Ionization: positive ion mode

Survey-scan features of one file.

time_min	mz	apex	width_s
0.09	117.940	1.4e1	10
0.14	130.970	3.4e1	6
0.14	155.002	2.3e1	5
0.20	128.954	2.4e1	6
0.20	114.971	1.5e1	4
0.21	102.095	1.7e1	5
0.24	158.004	1.0e1	4
0.27	117.942	1.9e1	3
0.29	128.952	1.8e1	6
0.29	102.091	1.4e1	5
0.30	155.006	2.7e1	5
0.32	145.937	2.3e1	18
0.41	113.966	5.2e1	24
0.44	143.963	2.3e1	10
0.48	102.092	2.1e1	10
0.51	186.964	1.6e1	3
0.58	155.007	2.3e1	12
0.58	118.946	1.9e1	7
0.60	145.938	2.2e1	8
0.61	258.888	1.1e1	7
0.63	128.955	2.4e1	5
0.67	118.950	1.2e1	4
0.69	146.170	4.5e1	5
0.69	103.561	1.2e1	4
0.70	703.795	3.0e1	3
0.70	172.066	3.0e1	4
0.70	422.886	2.0e1	4
0.70	354.938	2.0e1	3
0.70	145.036	9.7e0	4
0.71	496.914	6.3e1	5
0.71	555.862	6.3e1	4
0.71	296.947	6.1e1	4
0.71	614.888	6.0e1	3
0.71	557.853	5.4e1	3
0.71	123.044	5.3e1	4
0.71	701.804	4.8e1	3
0.71	256.945	4.7e1	4
0.71	131.041	4.6e1	4
0.71	870.825	4.5e1	3
0.71	728.863	3.7e1	4
0.71	868.837	3.7e1	4
0.71	149.957	3.0e1	4
0.71	105.005	2.7e1	4
0.71	567.851	2.5e1	3
0.71	704.828	2.4e1	3
0.71	189.101	2.0e1	3
0.71	792.793	1.5e1	5
0.71	957.806	1.5e1	3
0.72	584.902	5.7e1	3
0.72	301.906	5.2e1	3
0.72	755.854	5.0e1	4
0.72	300.910	4.8e1	4
0.72	500.895	4.7e1	3
0.72	215.917	4.5e1	3
0.72	558.856	4.3e1	3
0.72	265.937	4.1e1	2
0.72	482.858	3.9e1	4
0.72	271.957	3.8e1	4
0.72	680.834	3.6e1	3
0.72	753.867	3.6e1	3
0.72	115.993	3.1e1	4
0.72	133.001	2.9e1	4
0.72	698.855	2.9e1	3
0.72	711.799	2.1e1	3
0.72	117.950	1.9e1	3
0.72	982.838	1.5e1	2
0.73	100.027	5.3e1	4
0.73	497.911	4.8e1	3
0.73	674.828	4.7e1	4
0.73	298.949	3.7e1	3
0.73	984.803	1.5e1	3
0.74	147.053	5.1e1	5
0.74	675.817	2.6e1	4
0.85	312.828	3.6e1	3
0.86	118.088	3.3e1	2
0.87	221.034	4.2e1	3
0.89	513.119	3.0e1	2
0.92	1408.453	6.0e1	3
0.92	204.090	3.9e1	3
0.92	109.032	3.1e1	2
0.93	189.041	4.2e1	4
0.93	133.063	4.1e1	5
0.93	475.180	3.6e1	3
0.94	558.098	4.8e1	2
0.94	645.172	4.2e1	2
0.94	836.139	3.3e1	5
0.94	304.155	2.8e1	7
0.94	106.052	1.6e1	6
0.95	776.126	5.2e1	3
0.95	276.001	3.5e1	4
0.96	860.144	4.2e1	3
0.96	1202.256	3.1e1	3
0.96	175.120	2.0e1	4
0.96	494.010	1.9e1	6
0.96	241.158	3.8e1	2
0.97	585.116	3.7e1	3
0.99	174.892	3.2e1	4
0.99	219.033	2.9e1	6
0.99	553.064	2.5e1	5
0.99	518.023	2.5e1	5
0.99	278.031	2.1e1	3
0.99	102.092	1.4e1	3
0.99	113.026	1.4e1	2
1.00	554.955	1.7e1	3
1.01	501.038	3.5e1	5
1.01	544.138	1.2e1	5
1.02	366.108	3.6e1	5
1.02	723.218	2.9e1	4
1.02	652.942	2.1e1	5
1.03	861.128	2.3e1	4
1.03	738.149	2.1e1	5
1.03	305.142	1.3e1	4
1.04	264.026	3.8e1	3
1.04	738.157	2.3e1	7
1.04	486.035	1.5e1	4
1.05	591.994	1.0e1	4
1.06	495.016	3.9e1	4
1.06	275.997	3.3e1	6
1.06	354.104	9.9e0	4
1.07	278.035	1.8e1	4
1.07	487.040	1.4e1	6
1.09	157.013	2.9e1	5
1.11	531.065	2.2e1	6
1.12	102.096	1.2e1	10
1.13	130.052	4.2e1	12
1.13	321.971	2.7e1	5
1.13	495.025	2.1e1	3
1.13	105.111	1.4e1	5
1.13	333.976	1.0e1	7
1.14	322.978	3.1e1	3
1.15	145.051	1.6e1	5
1.16	129.019	2.0e1	6
1.18	365.116	4.3e1	3
1.18	247.051	4.0e1	3
1.18	265.021	3.1e1	6
1.18	127.044	1.8e1	5
1.19	165.060	3.4e1	6
1.20	150.063	2.0e1	8
1.20	215.021	1.9e1	3
1.21	123.047	3.5e1	6
1.21	264.030	1.5e1	7
1.21	111.007	1.1e1	6
1.21	161.048	1.0e1	4
1.22	325.051	5.1e1	6
1.23	230.994	4.1e1	6
1.23	147.079	2.0e1	6
1.23	363.006	5.1e1	4
1.24	393.978	2.0e1	4
1.24	428.053	1.2e1	3
1.24	138.056	1.1e1	3
1.24	158.966	1.1e1	6
1.24	133.061	1.0e1	4
1.24	202.957	9.1e0	5
1.25	134.043	1.4e1	5
1.26	451.989	1.4e1	3
1.27	175.028	1.0e1	4
1.27	171.034	1.0e1	4
1.30	405.985	1.4e1	8
1.32	112.053	4.8e1	3
1.32	308.100	3.9e1	3
1.32	365.097	2.8e1	4
1.32	115.041	2.7e1	11
1.32	101.024	1.9e1	5
1.33	136.068	5.0e1	4
1.33	130.091	2.4e1	2
1.33	499.968	1.1e1	3
1.34	102.095	1.3e1	7
1.34	111.010	1.3e1	2
1.37	115.037	1.6e1	7
1.37	102.060	1.1e1	7
1.38	158.970	1.7e1	8
1.38	102.090	1.4e1	5
1.39	113.966	2.3e1	12
1.40	104.054	4.2e1	6
1.40	143.963	1.2e1	4
1.41	123.049	4.0e1	6
1.42	101.027	1.1e1	6
1.42	151.058	1.1e1	3
1.45	102.095	1.5e1	5
1.46	485.022	2.0e1	6
1.47	227.020	4.6e1	5
1.47	148.064	3.0e1	8
1.47	452.997	3.0e1	5
1.47	451.986	2.8e1	3
1.47	123.009	1.5e1	4
1.48	141.020	5.7e1	4
1.48	143.037	5.4e1	4
1.48	125.027	4.9e1	4
1.48	462.989	4.2e1	3
1.48	450.984	4.1e1	5
1.48	247.135	3.7e1	3
1.49	222.065	5.8e1	4
1.49	338.185	2.6e1	2
1.49	113.969	2.0e1	4
1.49	244.992	1.9e1	5
1.50	392.985	1.5e1	4
1.50	395.990	1.2e1	3
1.51	215.018	5.9e1	5
1.51	409.025	5.7e1	4
1.51	187.112	2.3e1	4
